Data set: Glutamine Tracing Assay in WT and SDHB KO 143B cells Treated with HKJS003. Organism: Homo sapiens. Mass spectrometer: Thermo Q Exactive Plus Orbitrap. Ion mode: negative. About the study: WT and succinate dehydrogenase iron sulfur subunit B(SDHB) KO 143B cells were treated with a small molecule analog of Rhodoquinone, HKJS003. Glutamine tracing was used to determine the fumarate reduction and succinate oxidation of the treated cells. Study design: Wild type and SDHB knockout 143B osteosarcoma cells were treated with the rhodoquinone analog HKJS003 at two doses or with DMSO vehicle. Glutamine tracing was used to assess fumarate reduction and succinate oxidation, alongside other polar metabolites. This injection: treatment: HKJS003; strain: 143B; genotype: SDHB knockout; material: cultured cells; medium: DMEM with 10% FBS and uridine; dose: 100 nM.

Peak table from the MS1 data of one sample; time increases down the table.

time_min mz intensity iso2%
8.76 296.127 7.8e4 -
8.76 225.990 7.5e4 -
8.76 342.086 7.3e4 -
8.76 249.089 6.6e4 -
8.76 271.095 6.1e4 -
8.76 253.108 6.0e4 -
8.76 489.143 7.9e4 -
8.78 151.049 4.2e5 -
8.78 152.045 3.2e5 -
8.78 151.077 2.7e5 -
8.78 156.029 2.3e5 -
8.78 152.118 1.7e5 -
8.78 397.115 1.5e5 -
8.78 327.109 1.5e5 -
8.78 330.109 1.4e5 -
8.78 333.126 9.6e4 -
8.78 236.105 9.2e4 -
8.78 105.018 7.7e4 -
8.78 324.105 6.0e4 -
8.80 151.071 2.7e5 -
8.80 329.112 2.4e5 -
8.80 117.029 1.5e5 -
8.80 118.032 1.1e5 -
8.80 352.997 9.4e4 -
8.80 267.072 7.6e4 -
8.80 228.070 6.3e4 -
8.80 257.176 5.6e4 -
8.80 223.134 5.4e4 -
8.83 99.044 1.1e5 -
8.83 97.028 8.7e4 -
8.83 356.111 6.2e4 -
8.85 98.973 1.9e5 -
8.85 123.992 1.3e5 -
8.85 187.097 1.2e5 -
8.85 182.963 1.2e5 -
8.85 337.094 7.4e4 -
8.85 238.128 5.8e4 -
8.85 228.990 5.5e4 -
8.87 427.125 3.1e5 -
8.87 300.049 2.8e5 -
8.87 154.027 2.7e5 -
8.87 343.091 2.7e5 -
8.87 220.032 2.3e5 -
8.87 191.019 1.1e5 -
8.87 306.052 1.1e5 -
8.87 167.034 9.1e4 -
8.87 144.066 9.1e4 -
8.87 335.139 7.9e4 -
8.87 245.055 6.4e4 -
8.87 278.047 5.6e4 -
8.87 268.096 5.4e4 -
8.88 243.075 1.3e5 -
8.90 115.002 5.0e5 -
8.90 162.066 4.5e5 -
8.90 172.062 4.3e5 -
8.90 99.019 3.8e5 -
8.90 76.003 3.6e5 -
8.90 160.051 3.5e5 -
8.90 146.035 3.4e5 -
8.90 94.003 3.3e5 -
8.90 119.024 3.2e5 -
8.90 357.155 2.9e5 -
8.90 214.073 2.5e5 -
8.90 123.019 2.4e5 -
8.90 118.013 2.3e5 -
8.90 138.066 2.3e5 -
8.90 142.050 2.2e5 -
8.90 188.057 2.2e5 -
8.90 120.019 2.1e5 -
8.90 178.061 2.1e5 -
8.90 200.057 2.0e5 -
8.90 196.062 1.9e5 -
8.90 119.016 1.8e5 -
8.90 89.013 1.8e5 -
8.90 218.103 1.7e5 -
8.90 158.035 1.5e5 -
8.90 211.073 1.4e5 -
8.90 142.040 1.3e5 -
8.90 301.046 1.3e5 -
8.90 158.071 1.3e5 -
8.90 159.030 1.2e5 -
8.90 199.062 1.2e5 -
8.90 232.084 1.2e5 -
8.90 411.131 1.2e5 -
8.90 117.068 1.2e5 -
8.90 143.035 1.1e5 -
8.90 169.051 1.0e5 -
8.90 199.133 9.6e4 -
8.90 239.069 7.6e4 -
8.90 238.084 6.5e4 -
8.90 220.084 5.8e4 -
8.90 270.111 5.6e4 -
8.90 282.111 5.5e4 -
8.90 256.084 5.4e4 -
8.90 365.125 1.4e5 -
8.90 445.091 5.5e4 -
8.92 90.046 4.6e5 -
8.92 91.043 3.5e5 -
8.92 548.192 3.3e5 4
8.92 226.048 1.5e5 -
